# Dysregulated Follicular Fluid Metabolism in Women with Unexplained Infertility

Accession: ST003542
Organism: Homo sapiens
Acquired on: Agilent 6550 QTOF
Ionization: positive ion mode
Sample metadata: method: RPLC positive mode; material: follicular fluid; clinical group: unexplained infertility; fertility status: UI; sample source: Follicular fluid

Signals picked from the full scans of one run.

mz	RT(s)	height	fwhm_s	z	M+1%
184.0250	86	3.1e3	140	-	-
189.9683	86	2.9e3	53	-	-
197.0291	86	2.8e3	21	-	-
171.0171	86	2.8e3	260	-	-
187.0613	86	2.6e3	277	-	-
112.9761	86	2.4e3	295	-	-
209.0854	86	2.2e3	39	-	-
406.1377	86	2.1e3	26	-	-
141.0643	86	2.0e3	39	-	-
215.1221	86	2.0e3	27	-	-
199.9973	86	2.0e3	225	-	-
255.1167	86	1.8e3	27	-	-
333.1016	86	1.7e3	51	-	-
274.2093	86	1.6e3	17	-	-
172.9532	86	1.3e3	44	-	-
190.9292	86	1.3e3	40	-	-
142.0622	86	1.2e3	35	-	-
150.9400	86	1.1e3	36	-	-
193.0808	86	1.0e3	88	-	-
235.0713	86	9.0e2	25	-	-
201.0401	89	1.6e4	38	1	14
132.9705	89	1.2e4	354	-	-
191.0112	89	1.1e4	314	-	-
185.0627	89	9.8e3	433	-	-
188.0326	89	8.6e3	362	-	-
139.0708	89	6.3e3	25	-	-
158.9709	89	5.7e3	353	-	-
124.0837	89	5.1e3	22	-	-
148.9425	89	3.4e3	41	-	-
129.0196	89	3.3e3	121	-	-
184.1047	89	3.1e3	25	-	-
141.9562	89	3.0e3	276	-	-
256.1124	89	2.8e3	18	-	-
177.0332	89	2.7e3	36	-	-
127.0565	89	2.6e3	33	-	-
172.0037	89	2.4e3	191	-	-
195.0329	89	2.4e3	17	-	-
173.0468	89	2.4e3	144	-	-
267.1170	89	2.0e3	30	-	-
380.2589	89	2.0e3	14	-	-
136.9921	89	1.8e3	17	-	-
131.9272	89	1.7e3	79	-	-
174.1145	89	1.7e3	29	-	-
184.0620	89	1.6e3	14	-	-
133.9684	89	1.6e3	167	-	-
169.9872	89	1.6e3	214	-	-
168.1084	89	1.4e3	25	-	-
172.9863	89	1.3e3	200	-	-
125.0150	89	1.2e3	21	-	-
145.0758	89	1.2e3	58	-	-
217.0125	89	1.2e3	102	-	-
273.0106	89	1.1e3	25	-	-
251.0497	89	1.1e3	33	-	-
191.9658	89	1.0e3	30	-	-
237.0325	89	9.8e2	156	-	-
186.9997	89	9.1e2	44	-	-
235.0481	89	8.4e2	18	-	-
251.1220	89	7.9e2	22	-	-
250.1598	89	7.4e2	25	-	-
174.9513	89	6.9e2	33	-	-
208.9816	89	6.8e2	45	-	-
115.0048	93	8.9e3	304	-	-
159.1107	93	7.9e3	35	-	-
193.0085	93	4.9e3	164	-	-
178.1197	93	4.8e3	79	1	20
203.1461	93	4.8e3	25	-	-
186.1095	93	4.5e3	30	-	-
296.1307	93	3.2e3	27	1	32
178.0616	93	3.1e3	25	-	-
143.1156	93	2.9e3	31	-	-
316.1843	93	2.5e3	18	-	-
192.0653	93	2.1e3	27	-	-
103.0370	93	1.9e3	21	-	-
180.0624	93	1.9e3	33	-	-
195.1117	93	1.5e3	33	-	-
202.1036	93	1.5e3	18	-	-
155.0379	93	1.3e3	40	-	-
172.1299	93	1.2e3	38	-	-
204.0046	93	1.1e3	156	-	-
266.1558	93	1.1e3	14	-	-
258.1303	93	1.0e3	30	-	-
207.1000	93	9.6e2	38	-	-
438.1634	93	9.0e2	14	-	-
298.0926	93	9.0e2	18	-	-
189.1249	93	9.0e2	50	-	-
147.0212	93	8.6e2	90	-	-
238.1411	93	7.6e2	27	-	-
163.0834	93	7.0e2	29	-	-
118.9920	93	6.8e2	45	-	-
247.1044	96	9.5e3	25	-	-
159.0888	96	7.7e3	31	-	-
130.0621	96	6.8e3	25	-	-
116.1052	96	5.8e3	71	-	-
201.0994	96	5.8e3	25	-	-
151.0829	96	5.3e3	31	-	-
137.0668	96	4.9e3	23	-	-
235.1156	96	4.3e3	40	1	19
173.1259	96	4.0e3	25	-	-
156.1357	96	3.3e3	35	-	-
155.1149	96	2.8e3	35	-	-
199.1035	96	2.6e3	53	-	-
211.1022	96	2.4e3	22	-	-
155.0781	96	2.4e3	25	-	-
229.0944	96	2.4e3	22	-	-
108.0446	96	1.7e3	22	-	-
126.0896	96	1.6e3	67	-	-
122.0570	96	1.5e3	45	-	-
185.0277	96	1.5e3	29	-	-
148.0392	96	1.4e3	21	-	-
165.0701	96	1.4e3	53	-	-
181.0649	96	1.3e3	56	-	-
165.0870	96	1.3e3	21	-	-
230.0951	96	1.2e3	22	-	-
114.0144	96	1.1e3	74	-	-
239.0282	96	1.0e3	87	-	-
182.9824	96	8.2e2	46	-	-
132.0454	96	7.8e2	44	-	-
157.9732	96	7.6e2	37	-	-
152.1052	96	7.5e2	23	-	-
227.0132	96	6.6e2	19	-	-
219.1737	96	6.0e2	19	-	-
202.1397	96	6.0e2	15	-	-
172.0939	99	1.3e4	19	-	-
172.0373	99	6.7e3	23	-	-
201.0696	99	6.4e3	101	-	-
134.0675	99	1.3e3	26	-	-
190.1401	99	9.7e2	128	-	-
204.1220	99	9.5e2	16	-	-
154.1288	99	8.9e2	34	-	-
216.0616	99	8.7e2	25	-	-
243.9214	99	7.0e2	128	-	-
164.9185	104	2.8e3	55	-	-
253.0037	104	1.3e3	42	-	-
156.0083	104	5.9e2	123	-	-
194.9646	108	1.3e3	48	-	-
276.9746	108	8.4e2	142	-	-
169.0472	108	8.0e2	31	-	-
111.9663	108	5.1e2	23	-	-
127.5549	112	1.0e4	251	-	-
235.1615	112	1.5e3	14	-	-
246.1774	112	1.2e3	14	-	-
333.0214	112	6.2e2	39	-	-
200.9951	112	6.1e2	44	-	-
196.0606	112	5.7e2	19	-	-
198.9982	115	4.0e3	214	-	-
342.0577	115	1.3e3	18	-	-
329.0256	115	6.1e2	31	-	-
202.9971	115	5.8e2	32	-	-
131.9834	115	4.4e2	14	-	-
280.0878	118	8.3e3	22	1	15
184.0703	118	7.2e3	22	-	-
332.0291	118	1.5e3	18	-	-
221.0160	118	9.1e2	15	-	-
238.0287	118	9.1e2	110	-	-
256.0907	118	9.0e2	23	-	-
216.1260	118	7.8e2	27	-	-
302.0701	118	7.4e2	18	-	-
142.0477	118	7.3e2	36	-	-
338.0454	118	6.9e2	15	-	-
334.0240	118	5.5e2	15	-	-
197.0022	122	5.1e3	222	-	-
336.0827	122	3.5e3	23	-	-
346.9932	122	2.4e3	18	-	-
236.1453	126	1.2e4	28	1	17
188.1245	126	2.6e3	51	-	-
129.0526	126	1.3e3	75	-	-
239.0481	126	1.1e3	147	-	-
198.0015	126	8.3e2	145	-	-
520.5015	126	7.8e2	40	-	-
110.0590	130	6.5e3	398	-	-
202.1131	130	1.5e3	54	-	-
168.1008	130	9.7e2	36	-	-
243.1156	130	8.8e2	32	-	-
281.1345	130	8.5e2	72	-	-
246.0726	130	5.3e2	40	-	-
245.1249	135	7.1e3	77	1	21
174.1457	135	6.6e3	34	1	15
142.0835	135	6.2e3	50	-	-
165.0983	135	3.8e3	30	-	-
149.0678	135	3.1e3	41	-	-
176.1252	135	2.9e3	49	-	-
315.0098	135	2.6e3	171	-	-
193.9927	135	2.3e3	80	-	-
239.0785	135	2.1e3	194	-	-
141.0663	135	2.1e3	47	-	-
154.0830	135	2.0e3	50	-	-
162.0501	135	1.7e3	186	-	-
290.1553	135	1.6e3	43	-	-
299.1449	135	1.5e3	84	-	-
127.0715	135	1.5e3	47	-	-
163.0724	135	1.1e3	53	-	-
109.0397	135	1.1e3	83	-	-
181.0608	135	1.1e3	131	-	-
191.0811	135	1.0e3	96	-	-
211.0178	135	1.0e3	164	-	-
182.1147	135	1.0e3	72	-	-
159.0411	135	8.8e2	43	-	-
157.0982	135	8.3e2	43	-	-
221.0760	135	7.5e2	40	-	-
306.1858	135	4.9e2	34	-	-
